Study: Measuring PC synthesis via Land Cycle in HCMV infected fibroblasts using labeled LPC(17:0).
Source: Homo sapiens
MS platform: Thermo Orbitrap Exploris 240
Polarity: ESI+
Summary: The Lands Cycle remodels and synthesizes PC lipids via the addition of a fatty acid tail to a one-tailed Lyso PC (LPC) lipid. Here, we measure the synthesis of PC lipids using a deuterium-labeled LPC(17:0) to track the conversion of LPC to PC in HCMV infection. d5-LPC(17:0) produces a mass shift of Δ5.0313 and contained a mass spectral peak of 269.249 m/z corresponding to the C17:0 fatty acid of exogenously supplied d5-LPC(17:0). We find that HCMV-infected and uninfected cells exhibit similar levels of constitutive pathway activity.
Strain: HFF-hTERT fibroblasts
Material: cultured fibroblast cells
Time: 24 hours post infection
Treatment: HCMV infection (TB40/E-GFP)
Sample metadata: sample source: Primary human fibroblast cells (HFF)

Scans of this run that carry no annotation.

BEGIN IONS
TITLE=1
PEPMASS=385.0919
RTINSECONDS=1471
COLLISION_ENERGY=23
58.000 8
84.972 8
98.035 8
125.021 8
218.008 8
385.092 100
END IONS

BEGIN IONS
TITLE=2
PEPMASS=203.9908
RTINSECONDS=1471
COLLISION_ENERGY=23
54.072 26
71.008 22
104.878 21
203.991 100
END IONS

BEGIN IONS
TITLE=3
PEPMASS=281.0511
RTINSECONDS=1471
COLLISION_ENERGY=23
73.893 45
106.894 39
202.066 64
281.052 100
END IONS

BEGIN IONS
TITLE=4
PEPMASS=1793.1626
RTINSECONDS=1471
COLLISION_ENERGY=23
188.882 85
197.088 100
198.958 89
210.903 88
278.688 83
383.283 93
425.941 82
807.763 91
978.611 92
1211.846 94
END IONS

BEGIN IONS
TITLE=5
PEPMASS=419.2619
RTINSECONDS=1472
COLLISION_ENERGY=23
60.036 90
90.977 98
128.894 90
250.258 100
379.357 88
END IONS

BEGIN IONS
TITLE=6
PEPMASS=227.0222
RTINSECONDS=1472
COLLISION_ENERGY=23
66.952 19
108.994 20
146.077 19
184.944 22
203.085 100
210.121 22
END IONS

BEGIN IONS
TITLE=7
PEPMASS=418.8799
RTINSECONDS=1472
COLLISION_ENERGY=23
51.763 68
62.147 85
63.063 71
65.402 74
67.660 72
111.681 67
113.584 70
119.643 65
129.943 66
157.761 73
297.379 73
327.503 65
350.893 100
387.583 69
END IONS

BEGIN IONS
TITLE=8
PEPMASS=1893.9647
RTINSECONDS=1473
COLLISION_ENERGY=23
202.066 100
219.254 60
526.782 71
593.212 66
692.625 74
838.042 70
1032.428 68
END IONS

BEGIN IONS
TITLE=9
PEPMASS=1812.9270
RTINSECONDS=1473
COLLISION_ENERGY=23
202.089 100
293.071 73
330.881 61
1609.299 70
END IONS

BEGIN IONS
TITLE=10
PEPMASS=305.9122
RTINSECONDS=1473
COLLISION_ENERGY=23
129.864 48
132.917 49
149.093 48
202.066 100
END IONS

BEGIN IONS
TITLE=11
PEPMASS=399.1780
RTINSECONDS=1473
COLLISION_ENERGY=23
80.875 2
100.986 2
383.322 2
399.178 100
END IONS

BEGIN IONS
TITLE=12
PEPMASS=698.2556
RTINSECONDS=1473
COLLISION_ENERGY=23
196.961 29
221.085 43
239.095 75
295.104 100
369.122 61
519.715 34
END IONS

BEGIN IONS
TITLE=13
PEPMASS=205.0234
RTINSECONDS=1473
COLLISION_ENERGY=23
88.978 26
119.919 11
202.066 19
205.023 100
END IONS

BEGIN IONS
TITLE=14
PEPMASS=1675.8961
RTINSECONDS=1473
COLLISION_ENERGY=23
202.089 100
210.114 60
221.339 55
233.348 53
244.446 57
381.657 72
715.914 75
787.130 61
1362.810 59
1442.260 70
1488.952 67
1570.628 64
END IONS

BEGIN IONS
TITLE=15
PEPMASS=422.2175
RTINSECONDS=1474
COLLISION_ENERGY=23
60.030 85
64.990 64
86.984 68
112.139 87
189.055 81
199.184 70
350.835 100
END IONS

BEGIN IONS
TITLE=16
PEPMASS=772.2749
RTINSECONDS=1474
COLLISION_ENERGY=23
80.948 99
81.955 64
155.921 60
221.085 93
226.928 67
239.095 100
295.103 79
404.742 71
493.058 66
END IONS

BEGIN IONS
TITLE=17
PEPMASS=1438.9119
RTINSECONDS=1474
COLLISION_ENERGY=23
246.768 97
247.983 90
274.709 97
429.944 100
784.737 90
788.302 88
END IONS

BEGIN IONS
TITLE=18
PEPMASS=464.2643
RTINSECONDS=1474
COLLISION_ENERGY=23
77.971 100
141.854 83
167.070 97
250.065 95
END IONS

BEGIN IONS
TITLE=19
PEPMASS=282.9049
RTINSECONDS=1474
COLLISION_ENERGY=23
96.916 100
134.176 97
214.918 100
END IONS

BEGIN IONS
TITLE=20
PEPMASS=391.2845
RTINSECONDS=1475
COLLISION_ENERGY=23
96.995 84
111.043 84
145.028 84
157.199 80
199.118 79
205.177 100
228.939 94
324.138 84
END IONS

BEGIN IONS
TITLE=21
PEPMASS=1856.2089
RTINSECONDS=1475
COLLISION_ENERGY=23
181.314 81
305.896 96
325.296 88
468.178 100
530.161 90
END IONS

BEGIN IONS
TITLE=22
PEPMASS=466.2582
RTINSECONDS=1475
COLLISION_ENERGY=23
138.995 85
247.827 100
262.781 85
355.959 92
END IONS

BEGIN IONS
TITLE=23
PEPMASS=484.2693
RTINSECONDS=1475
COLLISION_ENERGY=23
73.919 47
87.053 50
150.045 52
217.977 45
222.829 51
283.249 54
333.260 44
484.276 100
END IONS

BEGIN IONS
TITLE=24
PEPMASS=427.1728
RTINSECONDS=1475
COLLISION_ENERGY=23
50.253 14
58.323 14
70.746 14
128.183 13
137.685 14
170.864 15
239.434 15
427.173 100
END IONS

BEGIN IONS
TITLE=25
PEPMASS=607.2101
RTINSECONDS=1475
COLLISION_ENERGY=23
86.891 94
113.863 100
123.034 87
133.134 96
148.051 85
266.893 90
END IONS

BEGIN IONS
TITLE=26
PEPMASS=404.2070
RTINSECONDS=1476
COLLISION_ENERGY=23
67.984 92
103.347 93
153.882 100
237.046 89
END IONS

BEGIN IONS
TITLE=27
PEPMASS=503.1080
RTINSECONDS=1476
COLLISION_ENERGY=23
281.050 28
299.062 100
309.237 27
415.038 66
417.481 26
END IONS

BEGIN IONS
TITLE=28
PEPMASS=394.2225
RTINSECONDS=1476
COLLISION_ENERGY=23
101.031 51
106.090 41
116.935 42
202.065 100
360.438 50
END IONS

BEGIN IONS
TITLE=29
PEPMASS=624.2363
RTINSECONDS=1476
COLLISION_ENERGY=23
131.155 100
141.039 92
202.214 98
321.675 98
END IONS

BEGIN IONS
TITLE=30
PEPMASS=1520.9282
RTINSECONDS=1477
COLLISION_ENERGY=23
240.865 92
246.608 82
258.859 84
335.256 84
436.637 98
551.742 86
1111.894 100
1165.520 96
END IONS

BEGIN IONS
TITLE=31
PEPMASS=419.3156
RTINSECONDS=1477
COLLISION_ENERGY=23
63.084 86
66.950 89
84.913 95
90.073 100
232.171 98
END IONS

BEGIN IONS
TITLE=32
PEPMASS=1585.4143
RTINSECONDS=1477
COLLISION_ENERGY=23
237.062 88
311.618 72
333.342 80
855.491 79
870.361 81
1137.227 100
1566.929 94
END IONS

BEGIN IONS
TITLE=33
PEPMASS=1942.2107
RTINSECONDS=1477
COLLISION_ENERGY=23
158.383 65
296.188 76
422.601 100
435.361 67
518.946 69
1294.026 75
END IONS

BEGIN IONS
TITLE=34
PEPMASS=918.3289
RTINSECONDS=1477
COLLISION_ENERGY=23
159.798 68
213.986 79
220.082 80
337.139 77
594.735 100
680.178 76
750.842 87
846.404 90
END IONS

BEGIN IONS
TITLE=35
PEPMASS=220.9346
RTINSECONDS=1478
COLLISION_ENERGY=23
52.050 23
69.065 19
77.077 19
90.977 100
133.844 21
173.964 20
177.972 22
208.127 20
END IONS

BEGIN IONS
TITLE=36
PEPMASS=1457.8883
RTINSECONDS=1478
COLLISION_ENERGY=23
212.916 94
448.403 95
467.474 91
669.696 100
947.621 89
1200.370 98
END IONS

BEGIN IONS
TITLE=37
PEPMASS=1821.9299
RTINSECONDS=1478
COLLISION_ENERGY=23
162.917 68
188.662 70
197.203 78
220.699 72
586.191 82
770.600 80
1523.508 84
1616.493 82
1618.133 92
1760.698 100
END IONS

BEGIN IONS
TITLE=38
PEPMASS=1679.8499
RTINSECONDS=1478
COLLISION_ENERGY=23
168.480 90
177.849 79
200.695 93
261.680 100
318.362 81
575.848 83
1433.978 84
END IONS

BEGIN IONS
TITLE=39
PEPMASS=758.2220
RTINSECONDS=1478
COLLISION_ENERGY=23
149.045 9
167.056 16
221.085 12
225.044 9
239.095 13
281.051 29
299.062 100
299.082 7
341.019 9
355.070 37
359.029 38
415.037 33
429.089 57
503.107 59
END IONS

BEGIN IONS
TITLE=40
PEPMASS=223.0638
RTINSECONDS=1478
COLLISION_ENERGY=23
62.958 15
68.015 14
159.817 15
223.063 100
END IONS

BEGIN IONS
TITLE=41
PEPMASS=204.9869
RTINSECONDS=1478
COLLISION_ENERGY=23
67.093 9
80.087 10
131.145 10
176.992 10
204.987 100
END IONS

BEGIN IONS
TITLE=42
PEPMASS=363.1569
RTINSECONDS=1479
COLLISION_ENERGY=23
93.004 18
132.115 19
139.826 22
199.004 22
202.902 19
204.808 19
233.055 42
269.792 21
301.910 19
363.157 100
END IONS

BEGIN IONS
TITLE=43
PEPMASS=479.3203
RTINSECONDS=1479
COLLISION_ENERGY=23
56.002 84
76.091 97
216.132 94
225.055 100
END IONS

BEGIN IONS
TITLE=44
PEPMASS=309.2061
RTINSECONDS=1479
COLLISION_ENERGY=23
64.784 95
69.847 100
81.730 92
94.263 95
159.919 96
159.939 86
END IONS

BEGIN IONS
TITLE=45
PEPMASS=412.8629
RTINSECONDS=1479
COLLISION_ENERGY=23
55.070 85
130.996 86
256.791 82
299.996 100
END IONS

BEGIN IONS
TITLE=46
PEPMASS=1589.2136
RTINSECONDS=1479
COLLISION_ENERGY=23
192.368 80
226.076 98
1404.069 100
END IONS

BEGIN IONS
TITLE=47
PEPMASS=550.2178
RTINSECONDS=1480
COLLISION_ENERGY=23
146.948 60
157.858 66
202.066 100
246.106 63
414.684 69
END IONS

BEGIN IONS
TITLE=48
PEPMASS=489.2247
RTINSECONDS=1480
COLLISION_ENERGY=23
108.979 7
204.014 7
234.031 7
363.731 7
489.225 100
END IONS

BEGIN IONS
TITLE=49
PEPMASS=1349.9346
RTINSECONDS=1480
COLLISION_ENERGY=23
153.108 50
202.089 100
479.072 51
620.441 51
802.497 56
END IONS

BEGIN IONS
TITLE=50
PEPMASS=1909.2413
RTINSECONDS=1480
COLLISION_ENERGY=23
174.294 51
202.089 100
283.911 51
356.547 53
357.423 51
390.431 53
424.274 49
472.081 60
503.874 57
END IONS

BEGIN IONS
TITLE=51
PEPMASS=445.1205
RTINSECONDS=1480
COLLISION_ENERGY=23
64.003 37
151.893 38
195.832 42
359.029 100
END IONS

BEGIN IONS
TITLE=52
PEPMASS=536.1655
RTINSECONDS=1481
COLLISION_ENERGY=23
84.014 32
125.097 29
174.073 33
176.160 34
202.089 57
245.858 29
281.051 45
299.062 100
END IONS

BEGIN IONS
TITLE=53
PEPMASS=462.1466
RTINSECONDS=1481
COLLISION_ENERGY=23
52.961 86
91.915 82
104.931 100
229.227 95
END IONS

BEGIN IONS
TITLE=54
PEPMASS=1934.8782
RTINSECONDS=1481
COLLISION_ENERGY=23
156.504 87
235.227 83
326.235 100
414.007 74
825.922 86
1097.535 90
1297.418 82
END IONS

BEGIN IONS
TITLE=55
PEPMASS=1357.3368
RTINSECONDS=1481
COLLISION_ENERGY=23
159.198 79
204.861 100
253.176 74
339.283 84
364.770 99
683.655 91
966.073 100
1230.384 84
END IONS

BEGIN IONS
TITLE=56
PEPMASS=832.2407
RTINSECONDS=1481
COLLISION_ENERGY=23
107.967 10
147.125 10
202.089 16
226.072 9
239.095 25
281.052 12
299.061 38
355.070 100
400.140 9
415.038 18
429.090 16
452.467 9
503.108 10
823.195 10
END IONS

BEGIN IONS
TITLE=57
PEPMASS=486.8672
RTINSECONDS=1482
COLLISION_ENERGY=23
131.893 55
202.089 100
260.953 67
313.275 50
END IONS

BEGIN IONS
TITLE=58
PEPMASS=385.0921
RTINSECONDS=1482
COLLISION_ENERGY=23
64.033 12
174.864 12
290.196 11
385.092 100
END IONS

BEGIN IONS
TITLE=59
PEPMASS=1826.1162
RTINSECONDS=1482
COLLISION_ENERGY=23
161.433 76
185.708 81
214.290 100
281.871 77
289.684 80
309.579 77
314.068 87
314.689 98
486.266 84
926.701 92
1584.549 98
1772.174 98
END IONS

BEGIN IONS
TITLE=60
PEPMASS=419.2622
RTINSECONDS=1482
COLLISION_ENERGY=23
81.077 92
107.059 100
167.195 99
203.128 88
270.264 100
280.266 97
END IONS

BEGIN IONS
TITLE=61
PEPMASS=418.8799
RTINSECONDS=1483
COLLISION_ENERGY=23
58.953 97
99.856 100
141.142 87
178.109 91
206.862 99
254.150 100
299.306 92
323.907 84
END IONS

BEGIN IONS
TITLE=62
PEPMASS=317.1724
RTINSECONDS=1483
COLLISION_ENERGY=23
78.033 73
138.903 100
147.104 86
162.035 79
291.782 77
317.172 85
END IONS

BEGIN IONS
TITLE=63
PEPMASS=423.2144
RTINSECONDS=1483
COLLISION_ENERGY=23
202.066 13
221.943 7
266.140 8
279.688 9
291.921 9
423.214 100
END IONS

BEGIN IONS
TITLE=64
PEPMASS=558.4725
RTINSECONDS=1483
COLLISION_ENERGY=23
65.956 92
68.952 83
77.071 94
86.943 89
130.904 96
181.223 95
194.109 95
291.919 86
390.861 90
403.919 98
420.066 100
473.513 93
END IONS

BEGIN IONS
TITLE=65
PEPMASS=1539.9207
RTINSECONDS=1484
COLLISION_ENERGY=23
155.912 82
198.150 70
202.066 100
285.324 73
362.239 73
376.118 71
421.339 66
480.023 68
END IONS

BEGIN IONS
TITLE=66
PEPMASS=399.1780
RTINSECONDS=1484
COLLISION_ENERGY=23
97.046 2
141.106 2
242.272 3
301.161 3
372.931 3
399.178 100
END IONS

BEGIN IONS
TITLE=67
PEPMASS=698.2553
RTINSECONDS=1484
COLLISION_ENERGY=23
91.924 40
209.935 37
239.095 100
295.104 46
369.123 39
379.149 36
379.180 35
432.743 42
601.946 48
END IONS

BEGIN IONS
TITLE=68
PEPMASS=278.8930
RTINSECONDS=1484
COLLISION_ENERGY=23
165.145 58
202.066 100
END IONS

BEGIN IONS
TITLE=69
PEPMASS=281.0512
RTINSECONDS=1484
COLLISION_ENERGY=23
57.625 32
61.966 36
67.410 30
70.209 33
85.510 34
87.634 38
103.564 31
114.680 33
133.393 35
138.269 33
166.897 31
248.626 34
281.052 100
END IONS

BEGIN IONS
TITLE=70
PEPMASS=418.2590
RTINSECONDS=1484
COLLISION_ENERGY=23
140.178 80
155.005 90
164.931 87
232.756 100
END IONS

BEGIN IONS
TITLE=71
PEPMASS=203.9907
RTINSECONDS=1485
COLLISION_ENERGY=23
63.903 13
190.950 15
203.991 100
END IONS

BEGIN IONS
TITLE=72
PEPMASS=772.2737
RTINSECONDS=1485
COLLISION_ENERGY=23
83.036 86
180.979 74
192.124 88
295.103 100
377.749 83
500.792 88
576.286 87
598.294 85
661.663 91
676.296 82
738.625 78
END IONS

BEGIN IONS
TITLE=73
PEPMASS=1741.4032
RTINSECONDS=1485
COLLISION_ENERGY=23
170.846 87
180.580 83
192.407 84
260.577 81
263.001 68
264.117 90
275.819 78
366.584 89
452.452 100
510.159 88
END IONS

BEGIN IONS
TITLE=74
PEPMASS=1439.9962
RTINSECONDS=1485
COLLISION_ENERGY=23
193.330 81
250.471 100
251.463 75
699.283 95
918.555 85
959.745 93
END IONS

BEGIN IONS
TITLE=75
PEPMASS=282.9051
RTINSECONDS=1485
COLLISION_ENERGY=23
68.940 90
68.965 89
253.812 100
END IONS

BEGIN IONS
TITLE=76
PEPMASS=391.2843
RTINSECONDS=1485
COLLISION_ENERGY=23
52.521 92
64.169 99
66.749 86
75.012 94
99.499 100
165.381 85
225.655 83
314.588 93
END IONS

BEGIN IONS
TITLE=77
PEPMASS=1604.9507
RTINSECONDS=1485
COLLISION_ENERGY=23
176.016 91
192.843 94
220.233 100
291.623 92
386.792 88
396.322 87
428.119 97
END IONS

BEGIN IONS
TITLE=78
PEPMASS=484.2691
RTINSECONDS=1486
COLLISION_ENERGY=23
53.075 79
55.017 77
61.072 84
76.988 100
97.100 87
97.877 73
113.035 79
128.125 86
END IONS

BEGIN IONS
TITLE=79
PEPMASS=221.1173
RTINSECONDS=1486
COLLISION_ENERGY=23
50.060 5
90.977 19
104.062 5
174.066 5
202.089 10
221.117 100
END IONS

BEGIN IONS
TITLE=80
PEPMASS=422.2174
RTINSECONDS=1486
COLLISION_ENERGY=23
62.892 71
155.924 84
202.066 100
276.251 65
408.982 82
END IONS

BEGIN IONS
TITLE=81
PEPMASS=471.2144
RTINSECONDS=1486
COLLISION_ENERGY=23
70.876 18
201.860 17
232.252 19
240.894 19
344.088 20
471.214 100
END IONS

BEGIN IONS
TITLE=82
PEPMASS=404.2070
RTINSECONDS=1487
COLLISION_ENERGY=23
98.979 92
232.018 79
294.904 77
307.310 88
310.198 82
319.056 100
END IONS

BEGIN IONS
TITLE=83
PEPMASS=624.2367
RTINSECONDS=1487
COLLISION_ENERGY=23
71.936 65
239.095 99
295.102 100
510.806 80
END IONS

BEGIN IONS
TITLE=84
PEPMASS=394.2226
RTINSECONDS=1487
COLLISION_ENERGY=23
54.993 59
62.072 57
87.954 57
105.892 55
169.133 58
202.066 100
213.149 60
227.259 56
END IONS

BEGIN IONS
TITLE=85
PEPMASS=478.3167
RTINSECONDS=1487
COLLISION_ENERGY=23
52.005 81
86.101 87
94.123 78
185.835 87
268.819 100
331.388 75
END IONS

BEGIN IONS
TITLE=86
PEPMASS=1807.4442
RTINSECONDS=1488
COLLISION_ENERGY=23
165.610 88
176.013 100
687.403 90
1023.131 89
1498.197 96
END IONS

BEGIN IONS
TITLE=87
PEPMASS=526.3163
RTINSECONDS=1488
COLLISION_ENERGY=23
90.998 77
119.874 100
305.827 78
394.829 92
END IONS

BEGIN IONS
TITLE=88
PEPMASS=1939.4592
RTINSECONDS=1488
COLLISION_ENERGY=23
204.175 73
215.341 91
235.896 74
341.080 77
521.516 85
857.349 90
1197.412 100
1817.125 87
1896.688 90
END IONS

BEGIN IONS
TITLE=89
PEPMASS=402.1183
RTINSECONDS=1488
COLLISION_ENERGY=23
59.119 77
59.500 82
61.234 90
69.722 100
74.588 74
75.523 96
90.575 81
96.142 88
112.238 91
139.137 86
142.187 84
191.375 89
204.028 80
391.526 91
END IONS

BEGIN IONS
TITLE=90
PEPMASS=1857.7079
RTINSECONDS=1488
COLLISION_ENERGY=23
150.515 81
159.173 84
163.164 75
175.085 84
208.198 86
227.424 81
242.659 75
298.725 78
641.504 77
668.993 99
714.273 92
738.209 100
970.630 93
END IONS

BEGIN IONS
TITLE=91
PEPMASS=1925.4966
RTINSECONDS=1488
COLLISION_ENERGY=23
153.031 100
1478.000 77
1719.707 81
END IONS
